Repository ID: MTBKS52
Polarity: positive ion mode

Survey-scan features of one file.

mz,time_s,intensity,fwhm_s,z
120.076,145,1.8e1,6,-
114.969,145,1.1e1,3,-
300.170,145,3.0e1,4,-
157.051,145,1.4e1,4,-
114.082,145,9.3e0,2,-
314.179,146,2.3e1,4,-
120.096,146,9.2e0,4,-
169.055,146,6.1e1,6,-
187.066,146,3.4e1,3,-
118.087,147,1.5e1,4,-
151.043,147,1.3e1,3,-
173.131,147,7.1e0,4,-
111.986,147,9.2e0,6,-
130.971,148,3.9e1,8,-
390.181,148,1.1e1,4,-
288.196,149,3.7e1,4,-
114.073,149,1.5e1,6,-
471.110,149,6.1e0,3,-
374.207,149,5.1e0,4,-
116.071,149,8.3e1,3,-
113.968,149,4.1e1,4,-
100.503,149,5.1e0,5,-
128.952,150,3.6e1,6,-
114.974,150,1.1e1,3,-
438.204,150,1.3e1,3,-
564.138,150,1.0e1,3,-
347.183,150,9.1e0,3,-
349.076,150,4.1e0,5,-
111.030,151,1.4e1,5,-
150.059,151,8.5e0,3,-
157.124,152,5.1e0,5,-
103.055,152,6.9e1,3,-
510.234,152,5.7e0,4,-
132.100,152,3.0e0,6,-
338.106,153,1.1e2,4,-
179.071,154,6.0e1,3,-
478.241,155,1.1e1,4,-
452.171,156,6.8e1,3,-
141.964,156,3.5e1,8,-
504.254,156,2.0e1,5,-
139.027,156,1.3e1,3,-
221.084,156,2.4e1,4,-
206.050,157,3.8e1,3,-
100.506,157,5.1e0,7,-
509.217,157,4.1e0,3,-
252.076,158,3.2e1,3,-
615.251,158,4.1e0,5,-
370.004,158,1.0e2,5,-
422.173,158,6.3e1,5,-
249.132,158,5.9e1,3,-
157.137,158,2.9e1,4,-
132.104,158,2.5e1,3,-
185.148,158,1.7e1,5,-
362.189,158,9.2e0,3,-
155.038,159,6.8e1,4,-
217.108,159,3.7e1,4,-
382.174,159,6.1e1,4,-
123.043,160,2.5e1,3,-
441.154,161,9.0e1,3,-
111.025,161,1.9e1,10,-
422.164,162,1.0e2,3,-
114.076,162,1.4e1,8,-
112.959,162,1.4e1,4,-
145.939,163,8.1e0,6,-
141.965,164,4.8e1,7,-
130.971,165,4.3e1,6,-
182.976,165,9.1e0,6,-
102.098,165,6.4e0,5,-
171.029,166,3.1e1,3,-
157.132,166,2.6e1,4,-
114.077,166,1.6e1,16,-
111.021,166,1.8e1,4,-
120.082,166,1.2e1,7,-
179.053,167,6.1e0,4,-
120.077,167,1.1e1,5,-
554.173,167,6.1e0,4,-
417.221,168,1.4e1,3,-
110.016,169,8.1e0,4,-
113.966,169,5.0e1,20,-
132.106,169,4.7e1,3,-
157.147,170,1.6e1,3,-
145.937,170,1.5e1,4,-
300.130,170,4.1e0,4,-
189.130,171,6.6e1,2,-
816.400,171,1.6e1,4,-
102.096,172,8.1e0,5,-
100.505,173,6.1e0,5,-
141.959,174,3.8e1,4,-
135.106,176,1.0e2,3,-
314.189,176,8.7e1,4,-
158.962,177,8.0e1,5,-
128.959,178,3.7e1,3,-
186.963,178,2.5e1,9,-
115.073,178,1.2e1,3,-
142.968,178,5.9e0,7,-
182.982,178,1.1e1,5,-
159.967,179,5.7e0,6,-
113.966,179,4.8e1,10,-
704.211,179,3.6e1,3,-
114.979,179,1.1e1,4,-
130.967,180,4.1e1,5,-
458.242,180,1.6e1,7,-
149.050,180,9.0e0,6,-
158.969,181,8.3e1,9,-
146.060,181,2.7e1,3,-
128.956,181,4.1e1,5,-
130.970,182,5.2e1,37,-
533.291,182,6.1e0,5,-
141.967,183,4.6e1,4,-
114.075,183,1.6e1,5,-
253.126,184,9.7e1,3,-
128.954,184,4.4e1,5,-
289.116,185,2.1e1,7,-
115.964,185,1.1e1,7,-
169.047,185,1.0e1,5,-
465.122,185,8.1e0,5,-
389.207,186,2.1e1,4,-
675.352,186,1.4e1,5,-
229.161,187,1.1e2,5,-
111.019,187,2.2e1,11,-
114.970,188,1.1e1,4,-
229.158,188,1.0e2,4,-
150.054,188,5.1e0,3,-
158.965,189,8.5e1,11,-
113.969,189,4.6e1,9,-
112.018,190,9.1e0,5,-
223.107,190,4.7e1,4,-
569.311,190,1.0e1,4,-
206.105,191,1.1e2,4,-
159.975,191,8.1e0,4,-
115.073,192,5.4e0,5,-
116.073,193,1.2e1,3,-
141.961,194,3.4e1,6,-
128.953,196,3.8e1,5,-
744.207,196,2.8e1,3,-
743.214,196,7.5e1,5,-
115.973,196,1.5e1,3,-
277.124,197,5.3e1,3,-
128.957,197,4.5e1,6,-
405.247,197,9.1e0,4,-
394.201,198,1.6e1,3,-
509.230,198,6.9e0,3,-
141.966,199,4.1e1,4,-
181.058,200,7.4e0,3,-
114.970,200,1.5e1,5,-
114.096,202,4.1e1,4,-
347.133,202,2.6e1,4,-
805.316,202,7.1e0,4,-
692.339,203,9.1e0,4,-
186.956,203,2.7e1,7,-
631.319,203,4.1e0,4,-
599.163,204,1.2e2,5,-
113.965,204,5.6e1,26,-
141.966,205,3.9e1,7,-
186.963,205,2.2e1,6,-
115.967,205,1.5e1,5,-
442.160,206,7.1e0,5,-
116.075,207,1.6e1,5,-
259.116,207,9.3e1,4,-
277.124,208,1.0e1,6,-
102.094,208,7.8e0,4,-
112.961,208,1.0e1,4,-
279.130,209,4.8e1,3,-
693.069,209,3.7e1,4,-
117.960,209,6.3e0,4,-
442.259,209,5.1e0,4,-
393.223,209,1.0e1,2,-
377.174,210,2.0e1,5,-
479.156,210,1.3e1,6,-
128.956,211,5.0e1,8,-
653.137,211,2.1e1,4,-
437.174,212,4.6e1,5,-
100.510,212,8.1e0,5,-
163.102,213,6.1e1,5,-
111.027,213,2.9e1,7,-
279.141,213,1.1e2,3,-
113.969,213,4.0e1,8,-
406.160,214,2.2e1,3,-
597.147,216,7.8e1,2,-
636.090,216,1.8e1,5,-
584.379,216,4.9e1,3,-
115.967,217,1.5e1,5,-
605.131,217,1.4e1,4,-
289.125,218,1.9e1,6,-
562.084,218,7.1e0,7,-
113.965,219,5.3e1,4,-
450.109,219,6.5e1,6,-
565.153,219,3.7e1,7,-
169.992,219,1.0e1,6,-
293.122,220,5.8e1,3,-
111.020,220,2.5e1,15,-
263.149,221,4.9e1,4,-
611.163,221,7.0e1,4,-
114.076,222,1.4e1,3,-
229.155,222,1.4e1,5,-
186.961,223,2.8e1,3,-
748.308,223,1.1e1,4,-
158.965,224,8.8e1,23,-
130.971,224,5.1e1,8,-
128.957,224,4.1e1,5,-
